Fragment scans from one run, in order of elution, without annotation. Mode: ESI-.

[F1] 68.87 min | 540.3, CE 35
Mass|Intensity
480.1|1.00
481.2|0.15

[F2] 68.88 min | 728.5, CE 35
Mass|Intensity
253.3|0.04
267.2|1.00
268.3|0.15
281.2|0.39
282.2|0.09
295.2|0.07
464.2|0.04
478.3|0.15
479.3|0.04
659.3|0.15
660.3|0.03
668.3|0.06
710.0|0.09
711.3|0.04

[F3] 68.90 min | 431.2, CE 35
Mass|Intensity
144.9|1.00
146.0|0.07
163.1|0.05
285.1|0.06

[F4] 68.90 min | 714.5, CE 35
Mass|Intensity
218.9|0.03
255.3|0.49
256.3|0.05
277.2|0.34
278.4|0.11
279.2|1.00
280.2|0.17
434.3|0.02
452.2|0.34
453.3|0.05
459.3|0.03
460.4|0.02
476.1|0.02
480.1|0.08

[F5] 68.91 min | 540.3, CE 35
Mass|Intensity
480.2|1.00
481.3|0.16

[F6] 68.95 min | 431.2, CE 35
Mass|Intensity
144.9|1.00
146.0|0.10
163.1|0.04
285.2|0.04

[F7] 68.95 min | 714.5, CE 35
Mass|Intensity
219.0|0.02
255.2|0.40
256.2|0.08
277.1|0.33
278.3|0.09
279.2|1.00
280.3|0.15
452.1|0.27
453.2|0.06
459.1|0.03
480.2|0.04

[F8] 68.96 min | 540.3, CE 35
Mass|Intensity
480.2|1.00
481.2|0.14

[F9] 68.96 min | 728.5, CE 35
Mass|Intensity
253.2|0.07
267.2|1.00
268.3|0.19
281.3|0.64
282.4|0.08
295.3|0.09
464.1|0.04
478.2|0.15
479.1|0.04
592.0|0.03
659.3|0.15
668.1|0.06
710.0|0.09
711.2|0.04

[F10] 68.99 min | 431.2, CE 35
Mass|Intensity
144.9|1.00
146.0|0.08
163.0|0.04
285.2|0.05

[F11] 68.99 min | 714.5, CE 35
Mass|Intensity
219.0|0.02
255.2|0.41
256.2|0.06
277.1|0.29
278.2|0.06
279.2|1.00
280.2|0.17
452.1|0.23
453.2|0.07
459.4|0.02
475.9|0.02
480.2|0.05

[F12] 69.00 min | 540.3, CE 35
Mass|Intensity
480.2|1.00
481.3|0.19

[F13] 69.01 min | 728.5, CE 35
Mass|Intensity
253.2|0.05
267.2|1.00
268.1|0.20
281.3|0.45
282.2|0.07
295.2|0.08
464.1|0.03
478.3|0.22
479.4|0.04
658.6|0.03
659.3|0.12
660.4|0.05
668.3|0.05
710.3|0.07

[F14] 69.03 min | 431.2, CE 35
Mass|Intensity
145.0|1.00
146.0|0.06
162.9|0.03
285.2|0.05

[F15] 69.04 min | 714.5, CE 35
Mass|Intensity
255.2|0.43
256.2|0.06
277.1|0.32
278.1|0.05
279.1|1.00
280.3|0.19
452.3|0.22
453.3|0.04
459.1|0.02
475.7|0.02
480.1|0.04
532.5|0.02
669.2|0.02
671.3|0.02

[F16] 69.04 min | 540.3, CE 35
Mass|Intensity
480.1|1.00
481.2|0.15
523.3|0.03

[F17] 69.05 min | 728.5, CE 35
Mass|Intensity
253.2|0.07
267.2|1.00
268.3|0.12
281.2|0.60
282.2|0.08
295.2|0.09
464.1|0.03
478.2|0.22
479.3|0.04
659.2|0.19
660.2|0.04
661.1|0.04
668.1|0.03
709.9|0.12

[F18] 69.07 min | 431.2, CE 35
Mass|Intensity
144.9|1.00
145.9|0.07
163.0|0.02
285.2|0.05

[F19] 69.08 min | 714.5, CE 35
Mass|Intensity
218.8|0.02
255.2|0.45
256.3|0.07
277.2|0.30
278.2|0.06
279.2|1.00
280.2|0.17
452.2|0.25
453.2|0.06
459.4|0.03
476.1|0.05
480.3|0.05
481.3|0.02

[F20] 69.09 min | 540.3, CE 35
Mass|Intensity
480.2|1.00
481.2|0.16
523.1|0.03

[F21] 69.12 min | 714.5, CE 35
Mass|Intensity
255.2|0.33
256.3|0.06
277.1|0.25
279.1|1.00
280.3|0.11
452.1|0.21
453.2|0.04
459.3|0.04
480.3|0.03

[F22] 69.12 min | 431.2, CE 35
Mass|Intensity
144.9|1.00
146.0|0.08
163.0|0.03
285.3|0.07
347.7|0.03

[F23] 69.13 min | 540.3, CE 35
Mass|Intensity
480.2|1.00
481.1|0.18
523.2|0.02

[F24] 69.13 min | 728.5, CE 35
Mass|Intensity
253.2|0.06
267.2|1.00
268.2|0.20
281.1|0.57
282.2|0.05
295.3|0.11
478.2|0.15
479.2|0.03
591.9|0.03
659.2|0.11
660.2|0.07
668.1|0.03
681.9|0.04
710.1|0.07

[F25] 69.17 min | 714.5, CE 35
Mass|Intensity
255.2|0.39
256.3|0.05
277.2|0.37
278.2|0.06
279.2|1.00
280.2|0.18
434.2|0.03
452.2|0.22
453.3|0.05
459.3|0.03
460.4|0.02
480.4|0.02
532.4|0.02
533.4|0.03

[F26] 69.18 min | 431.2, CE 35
Mass|Intensity
144.9|1.00
145.9|0.08
163.0|0.04
285.2|0.05

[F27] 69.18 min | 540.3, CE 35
Mass|Intensity
480.2|1.00
481.2|0.18
523.3|0.03

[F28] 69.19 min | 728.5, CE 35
Mass|Intensity
253.1|0.06
267.1|1.00
268.3|0.15
281.2|0.46
282.2|0.07
295.2|0.07
478.2|0.20
479.3|0.04
591.4|0.03
659.3|0.13
660.2|0.05
661.2|0.03
668.1|0.03
709.9|0.11

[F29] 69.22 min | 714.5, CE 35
Mass|Intensity
255.2|0.41
256.2|0.06
277.1|0.30
278.3|0.08
279.2|1.00
280.2|0.15
434.1|0.02
452.2|0.19
453.3|0.05
479.9|0.03

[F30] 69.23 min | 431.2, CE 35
Mass|Intensity
145.0|1.00
146.0|0.10
163.0|0.04
285.2|0.05
347.8|0.03
413.2|0.02

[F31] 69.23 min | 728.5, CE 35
Mass|Intensity
253.2|0.07
267.2|1.00
268.3|0.18
281.2|0.50
282.2|0.07
295.3|0.11
464.2|0.03
478.2|0.14
479.2|0.02
659.3|0.19
660.4|0.04
668.1|0.05
681.9|0.03
710.0|0.12

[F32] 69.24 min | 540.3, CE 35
Mass|Intensity
480.2|1.00
481.3|0.16
495.1|0.02
523.4|0.03

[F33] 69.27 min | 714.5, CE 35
Mass|Intensity
255.3|0.38
256.3|0.05
277.1|0.28
279.1|1.00
280.3|0.17
434.3|0.03
452.2|0.19
453.3|0.04
461.1|0.02
480.0|0.02
532.5|0.03
668.3|0.03

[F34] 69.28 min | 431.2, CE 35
Mass|Intensity
144.9|1.00
146.0|0.08
163.1|0.04
285.2|0.05

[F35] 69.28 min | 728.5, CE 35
Mass|Intensity
253.1|0.05
267.2|1.00
268.3|0.11
281.2|0.43
282.2|0.07
295.3|0.08
464.2|0.02
478.2|0.17
590.5|0.02
659.2|0.10
660.2|0.04
667.7|0.04
681.0|0.03
710.0|0.09

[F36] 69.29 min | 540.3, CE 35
Mass|Intensity
480.2|1.00
481.2|0.21
523.2|0.03

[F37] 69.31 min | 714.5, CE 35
Mass|Intensity
255.2|0.36
256.3|0.05
277.2|0.27
278.3|0.07
279.2|1.00
280.2|0.13
452.2|0.23
453.3|0.03
459.2|0.03
476.3|0.03
532.4|0.05

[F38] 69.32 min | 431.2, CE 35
Mass|Intensity
145.0|1.00
146.0|0.09
162.9|0.04
285.2|0.06

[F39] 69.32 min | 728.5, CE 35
Mass|Intensity
253.2|0.06
267.1|1.00
268.2|0.12
281.2|0.54
282.2|0.09
295.3|0.10
446.3|0.03
464.1|0.05
478.2|0.14
659.3|0.16
660.5|0.03
668.2|0.04
680.6|0.03
710.0|0.05

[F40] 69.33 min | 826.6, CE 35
Mass|Intensity
279.3|0.03
764.4|0.10
765.6|0.13
766.3|1.00
767.3|0.30
778.0|0.04
779.3|0.04
780.2|0.05

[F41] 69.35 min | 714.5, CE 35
Mass|Intensity
255.2|0.45
256.3|0.06
277.2|0.39
278.4|0.10
279.2|1.00
280.3|0.14
434.2|0.02
452.1|0.26
453.2|0.06
459.2|0.06
480.1|0.02
532.5|0.03
551.5|0.03
697.4|0.03

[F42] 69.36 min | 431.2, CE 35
Mass|Intensity
144.9|1.00
145.9|0.09
163.0|0.04
285.1|0.08

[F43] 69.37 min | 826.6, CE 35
Mass|Intensity
279.2|0.04
280.3|0.02
764.3|0.12
765.4|0.09
766.3|1.00
767.3|0.23
778.0|0.04
779.1|0.03
780.2|0.06

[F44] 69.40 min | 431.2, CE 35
Mass|Intensity
144.9|1.00
146.0|0.08
163.0|0.03
285.2|0.04

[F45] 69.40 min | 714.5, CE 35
Mass|Intensity
255.3|0.37
256.3|0.07
277.2|0.30
278.4|0.09
279.2|1.00
280.3|0.15
452.2|0.21
453.2|0.06
459.3|0.03
476.3|0.03
532.4|0.03
533.3|0.03

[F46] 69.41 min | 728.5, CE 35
Mass|Intensity
253.3|0.10
267.2|1.00
268.3|0.16
281.3|0.46
282.3|0.08
295.2|0.11
464.3|0.05
478.2|0.19
479.2|0.04
659.3|0.19
660.2|0.06
661.0|0.03
668.2|0.05
710.1|0.12

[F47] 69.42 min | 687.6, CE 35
Mass|Intensity
641.5|1.00
642.5|0.32

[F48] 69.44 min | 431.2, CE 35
Mass|Intensity
145.0|1.00
146.1|0.07
163.0|0.03
285.2|0.06

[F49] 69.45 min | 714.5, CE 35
Mass|Intensity
255.2|0.40
256.2|0.04
277.2|0.28
278.3|0.05
279.2|1.00
280.3|0.13
452.2|0.20
453.3|0.06
459.3|0.03
532.3|0.05
533.4|0.02
550.4|0.03

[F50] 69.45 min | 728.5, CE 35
Mass|Intensity
253.0|0.09
267.1|1.00
268.2|0.18
281.3|0.52
282.3|0.09
295.2|0.10
478.2|0.16
479.3|0.06
659.3|0.18
660.3|0.06
661.3|0.05
668.1|0.04
681.7|0.03
710.2|0.10

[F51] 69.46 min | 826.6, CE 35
Mass|Intensity
279.2|0.04
764.3|0.17
765.6|0.13
766.3|1.00
767.4|0.32
778.1|0.04
779.5|0.05
780.3|0.08

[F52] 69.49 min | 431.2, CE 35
Mass|Intensity
144.9|1.00
145.9|0.09
162.9|0.04
285.3|0.06

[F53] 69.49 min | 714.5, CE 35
Mass|Intensity
255.2|0.44
256.3|0.06
277.2|0.32
278.4|0.09
279.2|1.00
280.3|0.14
452.1|0.25
453.2|0.05
476.1|0.04
532.5|0.04
533.5|0.02
550.3|0.03
667.3|0.03

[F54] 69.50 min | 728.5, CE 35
Mass|Intensity
253.2|0.05
267.2|1.00
268.3|0.09
281.2|0.50
282.3|0.08
295.3|0.06
464.3|0.04
478.3|0.17
479.3|0.03
659.1|0.18
660.2|0.07
668.2|0.04
681.7|0.03
710.0|0.12

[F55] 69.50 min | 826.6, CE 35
Mass|Intensity
279.2|0.03
764.3|0.11
766.2|1.00
767.3|0.26
778.2|0.04
779.0|0.02
780.1|0.09

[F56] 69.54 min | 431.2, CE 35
Mass|Intensity
145.0|1.00
146.0|0.06
163.0|0.02
285.2|0.04

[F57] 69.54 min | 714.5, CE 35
Mass|Intensity
255.3|0.31
256.3|0.06
277.2|0.28
279.1|1.00
280.2|0.13
452.2|0.19
453.3|0.04
459.1|0.03
476.1|0.02
532.4|0.04
550.5|0.04

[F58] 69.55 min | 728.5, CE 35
Mass|Intensity
253.1|0.07
267.2|1.00
268.3|0.11
281.2|0.52
282.3|0.09
295.3|0.12
464.3|0.03
465.2|0.03
478.3|0.17
479.3|0.02
659.1|0.16
660.3|0.09
668.2|0.04
710.1|0.09

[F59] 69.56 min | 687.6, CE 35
Mass|Intensity
641.5|1.00
642.5|0.26

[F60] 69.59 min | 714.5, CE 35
Mass|Intensity
255.1|0.30
256.3|0.04
277.2|0.26
279.1|1.00
280.2|0.15
434.1|0.03
452.2|0.21
453.3|0.04
459.2|0.03
475.9|0.03
532.3|0.04
533.4|0.02

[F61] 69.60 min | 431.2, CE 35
Mass|Intensity
144.9|1.00
146.0|0.07
162.9|0.05
285.1|0.06
347.9|0.02

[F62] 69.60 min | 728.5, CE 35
Mass|Intensity
253.2|0.08
267.1|1.00
268.1|0.15
281.2|0.54
282.2|0.10
295.3|0.05
464.2|0.04
478.2|0.14
479.3|0.04
659.3|0.15
660.3|0.08
668.0|0.08
681.5|0.03
710.0|0.10

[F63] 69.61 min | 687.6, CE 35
Mass|Intensity
641.5|1.00
642.5|0.33

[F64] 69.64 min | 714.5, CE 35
Mass|Intensity
255.2|0.39
256.3|0.05
277.2|0.32
278.2|0.03
279.2|1.00
280.3|0.14
452.2|0.28
453.2|0.05
459.1|0.03
532.3|0.04
533.5|0.03
550.3|0.03
671.0|0.02

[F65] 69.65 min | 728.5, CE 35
Mass|Intensity
253.3|0.07
267.1|1.00
268.3|0.19
281.2|0.56
282.3|0.10
295.2|0.11
464.2|0.06
478.2|0.14
479.3|0.05
659.2|0.23
660.2|0.06
661.3|0.05
668.1|0.08
709.9|0.12

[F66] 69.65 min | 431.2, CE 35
Mass|Intensity
144.9|1.00
145.9|0.11
163.0|0.04
285.3|0.04
348.0|0.03

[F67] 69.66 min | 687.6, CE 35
Mass|Intensity
641.5|1.00
642.7|0.34

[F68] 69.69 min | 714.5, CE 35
Mass|Intensity
255.2|0.37
256.4|0.06
277.1|0.25
278.5|0.09
279.2|1.00
280.2|0.13
434.3|0.04
452.2|0.20
453.3|0.05
459.4|0.04
476.1|0.03
532.2|0.03
533.4|0.04
550.5|0.07

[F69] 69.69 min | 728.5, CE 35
Mass|Intensity
253.2|0.07
267.1|1.00
268.2|0.22
281.2|0.46
282.2|0.07
295.2|0.10
460.1|0.04
478.3|0.14
479.2|0.04
659.2|0.17
660.3|0.09
668.2|0.04
709.6|0.04
710.2|0.08

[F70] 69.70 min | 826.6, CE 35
Mass|Intensity
279.5|0.03
764.3|0.13
765.6|0.10
766.3|1.00
767.3|0.31
778.0|0.05
779.3|0.04
780.3|0.13

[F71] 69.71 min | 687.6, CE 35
Mass|Intensity
641.5|1.00
642.5|0.30

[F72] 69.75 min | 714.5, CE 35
Mass|Intensity
255.2|0.39
256.2|0.07
277.2|0.28
278.2|0.05
279.1|1.00
280.2|0.16
452.1|0.24
453.2|0.06
459.2|0.04
476.3|0.03
532.4|0.06
533.4|0.04
550.3|0.03
551.3|0.02

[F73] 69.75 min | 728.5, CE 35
Mass|Intensity
253.3|0.04
267.2|1.00
268.3|0.17
281.2|0.52
282.1|0.06
295.2|0.11
464.2|0.04
478.2|0.18
479.2|0.04
659.2|0.16
660.3|0.06
668.1|0.07
709.5|0.08
710.3|0.07

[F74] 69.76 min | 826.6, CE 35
Mass|Intensity
764.3|0.11
765.4|0.11
766.4|1.00
767.4|0.32
778.1|0.03
779.0|0.03
780.2|0.16

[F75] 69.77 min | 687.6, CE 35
Mass|Intensity
641.5|1.00
642.6|0.29

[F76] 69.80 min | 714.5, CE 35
Mass|Intensity
255.2|0.41
256.2|0.05
277.2|0.32
278.4|0.14
279.2|1.00
280.3|0.14
452.2|0.21
453.2|0.06
459.2|0.04
476.1|0.03
532.4|0.07
533.4|0.04
550.4|0.04
551.4|0.02

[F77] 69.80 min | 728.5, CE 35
Mass|Intensity
253.3|0.08
267.2|1.00
268.2|0.12
281.2|0.46
282.3|0.11
295.3|0.09
464.2|0.04
478.2|0.15
479.3|0.03
659.2|0.14
660.4|0.08
668.2|0.05
681.7|0.03
710.1|0.15

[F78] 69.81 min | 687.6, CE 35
Mass|Intensity
641.5|1.00
642.6|0.27

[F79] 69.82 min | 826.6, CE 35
Mass|Intensity
279.2|0.04
280.4|0.02
764.3|0.08
765.6|0.12
766.3|1.00
767.4|0.22
778.1|0.04
779.4|0.06
780.2|0.14

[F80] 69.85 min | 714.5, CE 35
Mass|Intensity
255.1|0.37
256.2|0.06
277.2|0.24
278.2|0.04
279.2|1.00
280.2|0.17
452.2|0.22
459.2|0.03
532.4|0.05
533.5|0.04
550.3|0.02
551.3|0.05
699.5|0.04

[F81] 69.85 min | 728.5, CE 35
Mass|Intensity
253.2|0.06
267.2|1.00
268.2|0.14
281.2|0.49
282.3|0.07
295.2|0.10
464.2|0.05
478.3|0.17
479.3|0.02
590.9|0.02
659.2|0.18
660.3|0.09
668.2|0.05
710.1|0.11

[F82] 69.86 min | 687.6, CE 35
Mass|Intensity
641.5|1.00
642.6|0.28

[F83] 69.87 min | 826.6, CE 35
Mass|Intensity
279.4|0.04
764.3|0.13
765.4|0.09
766.3|1.00
767.3|0.30
778.1|0.05
779.3|0.05
780.1|0.20
781.2|0.02

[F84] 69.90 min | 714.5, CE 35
Mass|Intensity
255.2|0.34
256.2|0.05
277.2|0.28
278.5|0.14
279.2|1.00
280.2|0.16
434.3|0.03
452.2|0.23
453.1|0.04
458.5|0.03
532.4|0.14
533.4|0.06
550.4|0.06
551.4|0.03

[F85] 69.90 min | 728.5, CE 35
Mass|Intensity
253.2|0.05
267.2|1.00
268.3|0.12
281.3|0.48
282.3|0.08
295.3|0.07
464.3|0.06
478.1|0.19
659.3|0.12
660.1|0.06
667.6|0.03
681.7|0.03
709.3|0.03
710.1|0.11

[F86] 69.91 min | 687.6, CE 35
Mass|Intensity
641.5|1.00
642.5|0.34

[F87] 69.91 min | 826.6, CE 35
Mass|Intensity
279.3|0.05
280.3|0.02
764.3|0.14
766.3|1.00
767.3|0.25
778.1|0.04
779.2|0.05
780.1|0.16

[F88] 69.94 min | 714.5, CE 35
Mass|Intensity
255.2|0.41
256.1|0.06
277.1|0.25
278.1|0.07
279.2|1.00
280.2|0.18
452.3|0.26
453.2|0.05
532.4|0.11
533.4|0.04
550.5|0.05
551.3|0.03
668.3|0.02

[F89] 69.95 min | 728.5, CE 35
Mass|Intensity
253.2|0.08
267.1|1.00
268.2|0.17
281.2|0.59
282.2|0.09
295.3|0.07
460.1|0.03
464.3|0.04
478.1|0.21
479.2|0.08
659.3|0.16
660.4|0.07
709.2|0.04
710.1|0.13

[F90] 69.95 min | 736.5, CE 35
Mass|Intensity
277.1|0.82
278.1|0.13
279.1|1.00
280.2|0.14
474.2|0.14
475.2|0.04
476.2|0.15
477.1|0.05
598.9|0.03
599.8|0.03
660.8|0.03
666.8|0.04
668.2|0.08
689.1|0.04

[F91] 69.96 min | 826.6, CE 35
Mass|Intensity
279.2|0.03
764.3|0.11
766.3|1.00
767.4|0.30
777.9|0.04
779.4|0.04
780.2|0.15
